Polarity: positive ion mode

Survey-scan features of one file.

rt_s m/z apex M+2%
65 147.080 3.0e1 -
69 435.965 3.6e1 -
70 318.043 1.0e2 -
71 334.006 6.4e1 -
71 310.091 6.1e1 -
71 233.062 3.4e1 -
72 141.020 3.4e1 -
72 147.075 2.9e1 -
73 277.036 4.7e1 -
73 143.961 2.9e1 -
73 177.039 4.2e1 -
73 129.021 2.8e1 -
74 233.058 3.3e1 -
74 256.085 6.4e1 -
74 124.041 6.2e1 -
75 189.043 3.0e1 -
79 348.069 5.0e1 -
79 205.034 4.9e1 -
79 115.040 4.3e1 -
79 356.159 4.1e1 -
79 259.969 3.0e1 -
79 146.092 3.4e1 -
79 233.062 3.0e1 -
80 333.001 1.0e2 -
80 413.966 3.3e1 -
80 304.049 3.2e1 -
80 705.085 3.0e1 -
81 310.095 7.7e1 -
82 158.005 4.0e1 -
83 304.044 3.6e1 -
84 128.951 4.4e1 -
85 150.061 9.2e1 -
85 705.084 5.2e1 -
86 133.035 6.3e1 -
86 346.049 3.1e1 -
87 975.214 3.3e1 -
87 615.173 4.4e1 -
88 974.223 8.8e1 -
88 340.085 7.1e1 -
88 233.060 1.1e2 -
88 162.024 8.8e1 -
88 158.005 3.4e1 -
88 291.073 3.0e1 -
88 180.056 2.8e1 -
90 482.111 9.6e1 -
91 664.122 6.6e1 -
92 128.954 4.7e1 -
92 524.062 3.2e1 -
92 334.005 9.5e1 -
93 139.005 2.9e1 -
93 304.047 5.6e1 -
93 277.032 3.0e1 -
95 186.961 3.3e1 -
95 304.044 5.6e1 -
96 415.966 4.5e1 -
97 287.972 4.2e1 -
97 412.960 3.4e1 -
97 280.086 1.1e2 -
97 397.996 3.8e1 -
97 336.009 3.2e1 -
98 663.082 4.4e1 -
98 693.048 4.0e1 -
98 360.039 4.7e1 -
98 287.969 3.9e1 -
98 576.017 3.5e1 -
98 639.125 3.1e1 -
99 413.965 6.5e1 -
99 360.045 5.2e1 -
100 143.961 3.0e1 -
101 213.967 3.4e1 -
101 205.954 3.0e1 -
102 285.946 4.6e1 -
102 228.012 4.4e1 -
103 256.970 8.4e1 -
103 298.019 5.4e1 -
103 187.941 2.8e1 -
103 256.965 7.2e1 -
103 130.052 6.4e1 -
103 277.036 3.5e1 -
108 130.969 6.7e1 -
108 270.101 4.3e1 -
112 309.029 6.1e1 -
112 186.962 4.7e1 -
112 145.052 3.7e1 -
112 482.102 3.3e1 -
112 256.995 3.1e1 -
113 615.177 3.1e1 -
113 484.120 1.1e2 -
113 182.082 9.7e1 -
113 312.135 5.8e1 -
114 165.057 6.6e1 -
114 186.958 5.6e1 -
114 313.036 3.1e1 -
117 130.968 6.8e1 -
117 300.110 3.3e1 -
117 414.166 6.7e1 -
117 241.158 3.9e1 -
120 130.009 3.6e1 -
121 138.093 4.8e1 -
121 145.934 2.8e1 -
123 147.049 8.1e1 -
123 152.058 3.6e1 -
129 158.005 9.0e1 -
129 186.959 5.7e1 -
130 128.953 7.6e1 -
131 130.968 8.4e1 -
131 342.145 7.4e1 -
131 111.023 3.6e1 -
131 124.041 6.9e1 -
131 102.015 3.1e1 -
132 318.066 1.0e2 -
133 350.018 3.1e1 -
133 705.110 1.1e2 -
133 693.112 4.0e1 -
133 479.067 3.9e1 -
134 1467.190 1.0e2 56
134 1224.163 7.1e1 -
134 1466.181 6.4e1 -
134 1546.163 5.9e1 93
134 1510.253 4.4e1 -
134 1174.100 3.9e1 -
134 933.073 3.4e1 -
134 1518.179 3.1e1 -
134 1044.226 2.9e1 -
134 127.039 2.9e1 -
134 1493.229 1.1e2 59
134 132.381 1.1e2 -
134 1144.137 9.1e1 -
134 587.202 7.9e1 13
134 1093.120 7.9e1 -
134 1786.336 7.4e1 83
134 1064.166 7.0e1 -
134 1866.296 5.8e1 104
134 456.156 5.6e1 -
134 412.007 4.9e1 -
134 723.081 4.9e1 -
134 1840.255 4.6e1 78
134 1430.303 3.9e1 -
134 801.038 3.8e1 -
134 1471.222 3.3e1 -
134 1304.129 3.2e1 84
134 1432.312 2.9e1 -
134 1787.845 2.8e1 -
134 1827.307 2.8e1 -
135 931.078 9.1e1 -
135 145.052 7.7e1 -
135 1137.199 5.3e1 -
135 276.094 4.5e1 -
135 684.191 4.3e1 -
135 785.072 3.8e1 -
135 1437.235 3.6e1 -
135 1099.124 3.4e1 -
135 801.025 3.2e1 -
135 1839.276 3.0e1 -
135 851.109 5.7e1 -
135 1066.175 3.1e1 -
136 478.056 4.0e1 -
137 318.060 1.0e2 -
137 429.979 8.1e1 -
137 458.964 3.7e1 -
141 102.014 2.9e1 -
141 111.022 2.9e1 -
142 141.961 1.1e2 -
144 209.045 8.8e1 -
145 180.068 5.7e1 -
145 227.078 4.7e1 -
146 164.072 9.3e1 -
146 192.067 4.9e1 -
147 130.969 1.0e2 -
147 358.000 6.8e1 -
147 125.025 5.3e1 -
147 145.932 3.0e1 -
148 138.056 4.7e1 -
149 186.959 7.7e1 -
152 127.040 1.1e2 -
152 327.048 7.3e1 -
152 342.005 6.8e1 -
152 313.057 4.8e1 -
152 109.027 3.1e1 -
153 385.112 3.4e1 -
154 131.051 4.2e1 -
155 102.015 4.4e1 -
156 111.020 4.2e1 -
158 145.931 3.2e1 -
158 156.972 2.8e1 -
158 158.084 7.1e1 -
159 195.127 4.7e1 -
162 220.118 8.6e1 -
163 130.010 4.9e1 -
163 141.963 8.9e1 -
164 111.021 3.8e1 -
164 228.050 4.5e1 -
164 154.987 3.5e1 -
164 298.017 3.2e1 -
165 210.041 2.8e1 -
168 186.961 6.8e1 -
168 115.969 3.0e1 -
169 534.026 4.8e1 -
170 188.114 9.3e1 -
170 182.975 3.7e1 -
172 355.117 3.9e1 -
173 154.993 3.4e1 -
174 192.145 1.1e2 -
175 111.981 3.6e1 -
176 146.065 1.1e2 -
176 361.030 8.8e1 -
176 332.078 3.8e1 -
180 286.003 2.9e1 -
181 128.953 8.3e1 -
181 239.152 5.0e1 -
181 310.161 4.9e1 -
184 298.101 7.6e1 -
184 102.015 3.7e1 -
185 446.031 3.6e1 -
185 180.053 4.6e1 -
189 349.108 5.0e1 -
189 117.093 4.5e1 -
189 363.108 3.2e1 -
192 186.959 7.7e1 -
192 339.992 7.1e1 -
192 155.036 4.2e1 -
192 381.017 4.1e1 -
192 111.019 5.1e1 -
197 154.991 3.5e1 -
199 283.180 8.3e1 -
201 381.144 1.1e2 -
201 907.264 4.1e1 -
201 306.031 3.0e1 -
201 209.062 8.4e1 -
201 950.054 6.8e1 -
201 368.104 6.2e1 -
201 819.184 5.8e1 -
201 737.226 5.6e1 -
201 401.104 5.5e1 -
201 239.053 5.1e1 -
201 189.050 4.7e1 -
201 336.119 4.5e1 -
201 501.986 3.2e1 -
202 393.069 8.3e1 -
202 352.085 3.7e1 -
202 506.988 3.4e1 -
202 351.104 3.2e1 -
202 259.126 5.4e1 -
204 154.989 3.9e1 -
206 440.042 7.1e1 -
206 411.090 3.6e1 -
208 115.966 3.2e1 -
211 141.961 1.0e2 -
216 111.984 3.4e1 -
218 154.993 3.2e1 -
218 112.016 2.9e1 -
220 186.959 8.0e1 -
221 369.117 6.9e1 -
221 102.015 4.6e1 -
222 154.988 4.7e1 -
222 125.026 3.7e1 -
222 111.983 3.2e1 -
224 433.118 9.8e1 -
224 422.140 5.2e1 -
225 111.020 5.7e1 -
225 182.065 4.7e1 -
225 364.128 9.0e1 -
226 110.021 2.9e1 -
227 186.962 7.2e1 -
229 398.186 3.7e1 -
230 607.646 1.0e2 -
230 800.214 9.2e1 -
230 418.175 9.0e1 -
230 414.083 8.1e1 -
230 549.184 7.9e1 -
230 1059.268 7.7e1 -
230 773.253 6.7e1 -
230 209.067 6.6e1 -
230 233.088 6.2e1 -
230 373.119 5.9e1 -
230 325.110 4.9e1 -
230 426.088 3.7e1 -
230 175.040 1.1e2 -
230 174.971 6.5e1 -
230 674.132 4.6e1 -
230 388.127 4.2e1 -
230 145.052 3.4e1 -
232 919.125 8.6e1 -
232 130.971 6.9e1 -
232 423.086 6.9e1 -
232 382.099 4.7e1 -
232 453.045 4.0e1 -
233 452.034 9.1e1 -
233 534.996 5.9e1 -
233 177.079 3.0e1 -
234 209.156 9.6e1 -
235 193.126 9.2e1 -
236 186.958 7.6e1 -
237 355.120 7.3e1 -
237 111.983 4.3e1 -
238 741.235 8.3e1 -
238 790.286 5.4e1 -
238 320.016 3.7e1 -
238 386.122 1.1e2 -
238 411.091 1.0e2 -
238 224.068 9.9e1 -
238 611.166 6.3e1 -
238 635.160 4.2e1 -
238 595.168 3.6e1 -
239 811.162 7.9e1 -
239 175.039 4.0e1 -
239 339.016 3.1e1 -
241 538.194 5.4e1 -
241 191.147 4.7e1 -
242 111.981 3.0e1 -
243 787.239 3.3e1 -
244 492.150 4.1e1 -
248 595.171 7.9e1 -
248 154.994 3.9e1 -
250 1343.374 1.1e2 -
250 354.122 3.3e1 -
250 218.107 5.6e1 -
250 207.066 4.6e1 -
251 182.976 3.5e1 -
252 193.054 7.1e1 -
253 162.096 9.4e1 -
253 476.315 4.2e1 -
256 433.114 1.1e2 -
256 301.979 3.0e1 -
256 340.165 9.9e1 -
256 162.055 6.0e1 -
256 376.045 5.0e1 -
257 417.076 7.4e1 -
257 377.049 7.3e1 -
257 127.040 6.5e1 -
257 231.050 5.7e1 -
257 154.990 4.5e1 -
258 449.112 8.4e1 -
260 111.987 3.5e1 -
260 237.192 8.8e1 -
260 235.623 8.0e1 -
261 110.019 3.4e1 -
262 575.177 8.9e1 -
264 443.300 1.1e2 -
264 169.980 2.8e1 -
267 455.039 3.7e1 -
267 423.072 6.5e1 -
267 558.192 6.2e1 -
267 401.119 5.5e1 -
267 177.052 5.1e1 -
267 517.022 2.9e1 -
268 205.045 1.0e2 -
268 452.040 8.5e1 -
268 206.053 6.5e1 -
268 479.078 5.7e1 -
268 535.005 5.5e1 53
268 219.060 3.6e1 -
268 319.145 2.8e1 -
268 422.025 5.5e1 -
271 111.984 4.0e1 -
271 291.096 3.0e1 -
272 110.020 3.7e1 -
272 169.981 3.0e1 -
273 225.151 6.3e1 -
273 441.124 3.5e1 -
273 189.127 2.9e1 -
276 528.060 5.7e1 -
276 632.087 7.2e1 -
276 674.113 4.3e1 -
277 154.993 4.2e1 -
278 159.964 2.8e1 -
278 977.401 2.9e1 -
280 503.196 6.1e1 -
281 219.102 6.7e1 -
281 540.252 3.2e1 -
282 219.104 7.6e1 -
283 182.981 3.7e1 -
284 374.148 3.7e1 -
285 112.017 2.8e1 -
286 102.015 4.1e1 -
286 182.978 3.2e1 -
287 111.985 4.0e1 -
287 169.980 2.9e1 -
288 325.110 4.3e1 -
289 186.959 9.6e1 -
292 355.117 6.7e1 -
292 154.989 3.2e1 -
293 363.067 8.8e1 -
293 512.207 8.0e1 -
293 413.015 6.8e1 -
293 527.105 7.8e1 -
293 1079.178 6.2e1 -
293 373.081 4.5e1 -
293 1386.305 4.5e1 -
293 1143.222 4.4e1 -
293 695.152 4.1e1 -
293 803.137 3.5e1 -
293 529.033 3.3e1 -
294 633.114 1.1e2 -
294 207.482 1.0e2 -
294 517.137 9.9e1 -
294 681.169 7.6e1 -
294 1073.172 7.5e1 -
294 733.096 7.3e1 -
294 1414.247 7.1e1 -
